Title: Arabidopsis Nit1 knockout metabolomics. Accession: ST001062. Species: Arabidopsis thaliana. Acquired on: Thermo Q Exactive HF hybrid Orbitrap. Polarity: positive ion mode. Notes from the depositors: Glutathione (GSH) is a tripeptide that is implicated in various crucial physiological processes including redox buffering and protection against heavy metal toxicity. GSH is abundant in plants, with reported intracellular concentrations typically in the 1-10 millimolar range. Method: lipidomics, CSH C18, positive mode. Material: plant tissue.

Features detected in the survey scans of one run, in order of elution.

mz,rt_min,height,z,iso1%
980.648,6.48,1.0e6,1,83
1000.738,6.48,8.8e5,1,60
223.639,6.48,8.1e5,-,-
562.536,6.48,5.5e5,1,22
994.666,6.48,5.0e5,1,73
410.779,6.49,1.1e6,2,54
820.550,6.51,1.1e6,1,40
619.530,6.52,5.0e5,1,56
641.513,6.53,5.1e6,1,41
568.429,6.53,4.5e6,-,-
781.582,6.53,1.3e6,1,47
664.589,6.53,1.1e6,1,39
862.619,6.53,1.0e6,1,60
880.630,6.53,9.7e5,1,69
854.666,6.53,9.0e5,1,50
776.626,6.53,6.4e5,1,63
141.001,6.54,4.1e6,-,-
214.074,6.54,5.4e5,-,-
165.128,6.55,4.4e6,1,13
214.102,6.55,1.2e6,-,-
696.591,6.55,1.1e6,1,43
858.624,6.56,6.4e5,1,59
679.619,6.57,3.3e6,-,-
679.433,6.57,2.0e6,1,44
737.622,6.57,1.7e6,1,60
724.491,6.57,5.4e5,1,42
413.267,6.58,9.0e5,1,38
782.646,6.58,7.3e5,-,-
760.699,6.58,7.2e5,1,61
1029.702,6.59,7.1e5,1,76
434.826,6.59,6.1e5,2,74
805.612,6.59,5.7e5,1,50
868.644,6.59,4.9e5,1,58
824.618,6.60,3.0e6,1,48
748.661,6.60,1.6e6,1,57
807.596,6.60,1.2e6,1,53
846.600,6.60,7.8e5,1,53
753.618,6.60,6.8e5,1,57
571.443,6.60,6.3e5,-,-
363.269,6.62,2.1e6,1,32
233.113,6.62,5.2e5,-,-
654.605,6.62,5.6e6,1,42
702.602,6.62,4.1e6,1,53
562.536,6.62,3.1e6,1,45
570.440,6.62,3.0e6,-,-
695.614,6.62,2.4e6,1,49
676.586,6.62,2.4e6,1,44
848.660,6.62,2.3e6,1,55
820.585,6.62,2.2e6,1,48
826.678,6.62,1.8e6,1,54
800.659,6.62,1.7e6,1,53
580.546,6.62,1.7e6,1,47
730.651,6.62,1.6e6,1,56
327.305,6.62,1.5e6,1,29
585.502,6.62,1.5e6,1,40
608.578,6.62,1.4e6,1,44
822.644,6.62,1.1e6,1,58
285.258,6.62,1.1e6,1,20
842.566,6.62,7.4e5,1,43
463.431,6.62,5.7e5,-,-
429.316,6.62,5.0e5,-,-
578.661,6.63,8.7e5,1,37
735.607,6.63,8.3e5,1,47
663.455,6.63,4.9e5,-,-
131.163,6.65,1.8e6,-,-
629.513,6.65,6.3e5,1,50
624.558,6.65,1.1e6,1,47
766.653,6.68,3.0e6,-,-
805.590,6.68,1.5e6,1,61
667.546,6.68,1.0e6,1,52
531.421,6.68,8.8e5,1,28
788.610,6.68,7.9e5,-,-
748.616,6.68,7.8e5,-,-
840.613,6.68,5.4e5,1,36
421.311,6.68,5.3e5,1,40
847.576,6.68,4.9e5,-,-
767.633,6.69,4.8e6,1,59
480.515,6.69,4.0e6,1,40
191.107,6.69,3.3e6,1,10
131.163,6.69,1.8e6,-,-
1029.702,6.69,1.6e6,1,68
811.673,6.69,1.6e6,-,-
407.368,6.69,1.4e6,1,26
599.483,6.69,1.4e6,1,40
1024.749,6.69,1.1e6,1,64
475.431,6.69,1.1e6,1,38
205.123,6.69,1.0e6,-,-
489.374,6.69,9.3e5,1,37
339.305,6.69,8.8e5,1,33
151.076,6.69,8.0e5,-,-
557.437,6.69,7.6e5,1,51
217.195,6.69,6.5e5,-,-
463.358,6.69,6.5e5,1,29
395.368,6.69,6.0e5,1,34
271.243,6.69,5.8e5,1,17
733.670,6.69,5.1e5,-,-
196.162,6.69,5.0e5,1,21
679.619,6.70,3.2e6,-,-
738.626,6.70,6.1e5,-,-
760.699,6.70,5.7e5,1,56
892.686,6.72,3.0e6,1,52
697.630,6.72,1.4e6,-,-
708.652,6.72,1.1e6,1,43
732.667,6.72,8.7e5,-,-
812.619,6.73,3.5e6,1,55
366.264,6.73,1.8e6,-,-
903.565,6.73,1.6e6,1,61
816.649,6.73,1.2e6,1,50
156.113,6.73,1.1e6,-,-
478.390,6.73,1.1e6,-,-
575.516,6.73,5.5e5,-,-
692.599,6.73,5.3e5,-,-
425.296,6.73,5.1e5,-,-
419.352,6.74,2.7e6,1,32
569.436,6.74,2.6e6,-,-
531.478,6.74,2.3e6,1,35
236.168,6.74,2.0e6,-,-
137.123,6.74,1.1e6,-,-
698.632,6.74,9.9e5,1,47
165.128,6.74,9.5e5,1,12
695.614,6.74,9.4e5,1,48
209.081,6.74,8.6e5,-,-
730.651,6.74,8.5e5,1,51
850.597,6.74,8.3e5,1,46
492.442,6.74,7.0e5,1,32
137.127,6.74,6.7e5,-,-
553.461,6.74,6.4e5,1,47
693.565,6.74,6.2e5,-,-
848.581,6.74,5.9e5,1,56
934.658,6.74,5.5e5,-,-
211.168,6.74,5.1e5,-,-
786.603,6.74,5.0e5,1,46
886.693,6.74,9.5e5,1,84
907.596,6.77,4.3e6,1,72
891.541,6.77,1.0e6,1,66
200.074,6.77,7.1e5,-,-
551.504,6.77,1.2e6,1,37
591.497,6.78,2.5e6,1,36
586.542,6.78,1.8e6,1,43
324.217,6.79,4.1e6,-,-
163.133,6.79,1.8e6,-,-
410.779,6.79,5.8e5,-,-
436.343,6.81,9.8e5,-,-
456.421,6.81,6.7e5,1,35
552.433,6.82,1.1e6,-,-
786.675,6.82,6.2e5,1,53
751.639,6.82,5.8e5,1,54
791.632,6.82,5.2e5,1,60
758.223,6.83,4.8e6,1,71
693.565,6.83,2.0e6,1,41
617.513,6.84,4.3e6,1,42
748.662,6.84,1.5e6,1,48
640.589,6.84,9.8e5,1,43
214.074,6.84,6.6e5,-,-
141.001,6.85,4.3e6,-,-
214.080,6.85,1.6e6,-,-
219.048,6.85,7.7e5,-,-
577.520,6.85,7.0e5,1,45
842.665,6.87,3.1e6,1,54
894.621,6.87,3.0e6,1,52
392.288,6.87,2.1e6,-,-
784.661,6.87,1.1e6,1,54
916.603,6.87,8.2e5,1,59
550.630,6.87,5.4e5,1,52
750.628,6.87,5.4e5,-,-
789.617,6.87,4.9e5,1,62
822.566,6.87,1.2e6,1,66
191.107,6.87,1.1e6,1,14
686.608,6.87,1.1e6,1,55
922.292,6.87,8.4e5,1,89
350.255,6.87,7.5e5,-,-
808.550,6.87,7.2e5,1,41
1002.754,6.87,6.0e5,1,73
976.739,6.87,5.5e5,1,57
1023.708,6.87,5.5e5,-,-
664.625,6.88,2.4e6,1,48
679.620,6.88,7.8e5,1,65
760.699,6.88,5.3e5,1,71
732.667,6.89,2.4e6,1,53
638.609,6.89,2.1e6,1,46
848.582,6.89,1.3e6,-,-
737.622,6.89,9.8e5,1,60
660.592,6.89,9.2e5,-,-
714.657,6.89,8.5e5,1,49
279.153,6.89,6.6e5,-,-
424.794,6.91,1.7e6,2,56
849.587,6.91,6.1e5,-,-
853.677,6.92,5.5e5,-,-
857.628,6.94,1.0e6,1,62
682.636,6.94,8.1e5,1,46
704.618,6.94,5.4e5,1,48
678.603,6.94,5.3e5,-,-
870.563,6.95,1.5e6,-,-
850.676,6.95,1.5e6,1,51
888.573,6.95,1.4e6,1,31
828.694,6.95,1.2e6,1,40
656.620,6.95,8.9e5,1,43
209.081,6.95,7.8e5,-,-
668.620,6.95,7.1e5,1,37
812.618,6.95,6.2e5,1,48
805.612,6.95,5.2e5,1,51
411.786,6.95,1.6e6,2,57
901.549,6.97,3.2e6,1,63
887.570,6.97,2.2e6,-,-
923.531,6.97,7.2e5,1,50
909.553,6.97,5.3e5,1,65
301.141,6.98,5.6e6,1,19
131.163,6.98,1.9e6,-,-
666.605,6.98,1.3e6,1,46
141.001,6.99,3.9e6,-,-
236.074,6.99,9.0e5,-,-
214.106,7.00,5.7e5,-,-
325.221,7.01,8.5e5,-,-
603.535,7.01,5.5e5,1,45
413.267,7.01,1.5e6,-,-
206.090,7.01,1.1e6,-,-
669.544,7.01,7.7e5,1,34
769.488,7.01,6.0e5,1,55
1000.633,7.01,5.4e5,1,65
848.617,7.02,2.7e6,1,46
648.537,7.02,1.3e6,1,43
870.599,7.02,9.3e5,-,-
664.587,7.02,6.6e5,1,47
191.071,7.02,5.9e5,-,-
884.720,7.03,5.5e5,1,55
1007.718,7.03,5.5e5,1,66
844.755,7.03,4.9e5,1,59
816.724,7.04,3.0e6,1,55
494.530,7.04,1.3e6,1,33
821.681,7.04,9.1e5,1,62
906.702,7.04,8.5e5,1,55
822.601,7.05,3.8e6,1,55
1057.733,7.06,5.1e5,1,56
868.681,7.07,1.0e6,1,59
160.023,7.07,6.6e5,-,-
880.686,7.08,2.0e6,1,50
858.705,7.08,1.6e6,1,55
806.535,7.08,1.3e6,1,48
844.581,7.08,1.1e6,1,44
679.619,7.09,1.2e6,1,55
737.623,7.09,5.6e5,1,74
188.055,7.10,6.3e5,-,-
784.661,7.11,5.0e6,1,60
798.641,7.11,4.6e6,1,52
789.616,7.11,1.9e6,1,66
1024.761,7.11,9.2e5,1,63
750.627,7.11,8.6e5,1,22
1031.718,7.11,5.7e5,1,62
812.693,7.11,5.5e5,1,57
803.597,7.12,2.5e6,1,56
746.611,7.12,9.8e5,-,-
411.787,7.13,1.0e6,2,46
800.652,7.14,5.2e5,-,-
805.604,7.14,4.9e5,-,-
747.682,7.14,4.9e6,1,57
806.689,7.14,2.2e6,1,25
615.581,7.14,7.4e5,-,-
434.826,7.14,5.4e5,2,77
638.658,7.14,5.1e5,1,39
226.952,7.15,4.9e5,-,-
805.685,7.16,3.3e6,-,-
765.692,7.16,2.7e6,1,59
800.729,7.16,2.3e6,1,53
680.704,7.16,9.7e5,1,51
828.762,7.16,9.3e5,1,69
697.630,7.16,8.0e5,1,42
749.688,7.16,7.7e5,1,28
1057.734,7.17,5.4e5,1,77
281.165,7.18,8.2e5,-,-
470.437,7.19,3.1e6,1,36
845.628,7.19,1.3e6,1,62
214.102,7.20,1.3e6,-,-
279.152,7.20,6.5e5,-,-
688.623,7.20,5.4e5,1,51
840.673,7.21,4.4e6,1,49
810.677,7.21,2.4e6,1,61
666.641,7.21,2.3e6,1,49
448.841,7.21,1.1e6,2,68
678.641,7.21,6.7e5,-,-
1052.779,7.21,6.6e5,1,59
809.656,7.21,5.2e5,-,-
765.617,7.21,3.3e6,1,68
425.802,7.21,2.6e6,2,39
640.624,7.21,2.1e6,1,43
708.651,7.21,1.3e6,1,45
704.617,7.21,1.3e6,1,41
896.674,7.21,1.2e6,1,52
764.636,7.21,9.2e5,-,-
886.654,7.21,7.4e5,1,62
652.625,7.21,6.2e5,-,-
852.650,7.21,6.1e5,1,50
597.468,7.21,5.8e5,1,48
410.779,7.21,4.9e5,2,69
872.103,7.23,5.3e5,-,-
895.562,7.24,2.6e6,1,26
903.899,7.24,1.1e6,-,-
909.529,7.24,9.2e5,-,-
840.956,7.24,9.1e5,-,-
841.906,7.24,5.1e5,-,-
873.659,7.24,1.2e6,-,-
856.550,7.25,1.9e6,1,58
870.565,7.25,1.4e6,-,-
809.554,7.25,8.1e5,-,-
218.642,7.25,5.5e5,-,-
215.088,7.25,5.3e5,-,-
218.147,7.26,4.8e6,-,-
784.549,7.26,1.4e6,-,-
871.114,7.26,1.0e6,-,-
813.565,7.26,7.6e5,-,-
872.706,7.27,1.7e6,-,-
828.692,7.28,1.8e6,1,43
812.560,7.28,9.6e5,-,-
850.599,7.29,2.6e6,1,47
978.755,7.29,1.6e6,1,57
593.277,7.29,1.0e6,-,-
894.658,7.29,1.0e6,-,-
998.744,7.29,9.9e5,-,-
910.530,7.29,7.0e5,-,-
426.304,7.29,1.5e6,-,-
882.644,7.31,1.9e6,1,55
868.646,7.31,1.1e6,1,62
575.505,7.31,6.2e5,-,-
705.621,7.31,4.9e5,-,-
620.577,7.32,2.4e6,1,42
747.681,7.32,1.2e6,-,-
798.642,7.32,7.5e5,-,-
411.786,7.32,5.9e5,-,-
840.647,7.32,9.3e5,-,-
805.684,7.32,5.0e5,1,79
141.001,7.34,4.0e6,-,-
214.080,7.34,1.3e6,-,-
214.102,7.34,1.3e6,-,-
920.717,7.35,8.5e5,1,65
787.601,7.36,5.4e6,1,59
749.616,7.36,1.9e6,-,-
721.597,7.36,1.4e6,1,38
898.736,7.36,1.4e6,1,66
811.681,7.36,1.0e6,1,37
436.343,7.36,7.8e5,-,-
229.123,7.36,7.6e5,-,-
716.641,7.36,5.7e5,1,46
764.635,7.36,5.5e5,-,-
901.549,7.37,1.2e6,1,70
595.651,7.37,1.1e6,1,47
814.633,7.38,2.2e6,1,54
810.678,7.38,1.6e6,-,-
608.542,7.38,6.0e5,1,51
553.604,7.38,5.5e5,1,42
141.001,7.39,4.3e6,1,7
214.106,7.39,5.2e5,-,-
859.644,7.40,4.5e6,1,56
765.618,7.40,2.1e6,1,53
998.310,7.40,7.4e5,1,52
996.311,7.40,6.1e5,1,91
750.620,7.40,5.4e5,-,-
842.702,7.40,5.1e5,-,-
397.383,7.41,3.7e6,-,-
819.627,7.41,9.8e5,1,55
833.317,7.41,6.8e5,-,-
208.563,7.41,6.4e5,-,-
895.032,7.41,5.8e5,-,-
903.320,7.42,5.7e5,-,-
817.217,7.42,5.6e5,1,69
144.175,7.42,5.1e5,-,-
423.275,7.42,5.0e5,-,-
883.252,7.42,9.8e5,1,76
413.802,7.42,6.3e5,-,-
208.057,7.43,1.5e6,-,-
398.387,7.43,1.3e6,-,-
208.307,7.43,1.2e6,2,39
208.063,7.43,9.8e5,-,-
208.556,7.43,9.4e5,2,18
593.277,7.43,8.0e5,-,-
208.313,7.43,7.9e5,-,-
217.890,7.44,4.4e6,2,20
218.140,7.44,2.7e6,-,-
217.897,7.44,2.7e6,2,18
859.253,7.44,1.9e6,1,63
218.147,7.44,1.7e6,-,-
341.306,7.44,1.6e6,-,-
477.446,7.44,6.1e5,-,-
848.582,7.44,5.7e5,-,-
840.963,7.44,5.4e5,-,-
903.885,7.44,5.2e5,-,-
150.027,7.44,2.8e6,-,-
409.384,7.44,1.4e6,1,20
404.779,7.44,1.0e6,2,50
764.636,7.44,6.7e5,-,-
285.258,7.44,5.9e5,-,-
259.242,7.44,5.3e5,-,-
313.274,7.45,1.5e6,-,-
642.605,7.45,1.3e6,1,52
162.149,7.45,1.2e6,-,-
597.546,7.45,1.1e6,-,-
217.195,7.45,8.9e5,-,-
162.153,7.45,8.6e5,-,-
341.321,7.45,8.4e5,-,-
657.583,7.45,7.2e5,1,37
598.549,7.45,7.1e5,-,-
162.400,7.45,6.7e5,-,-
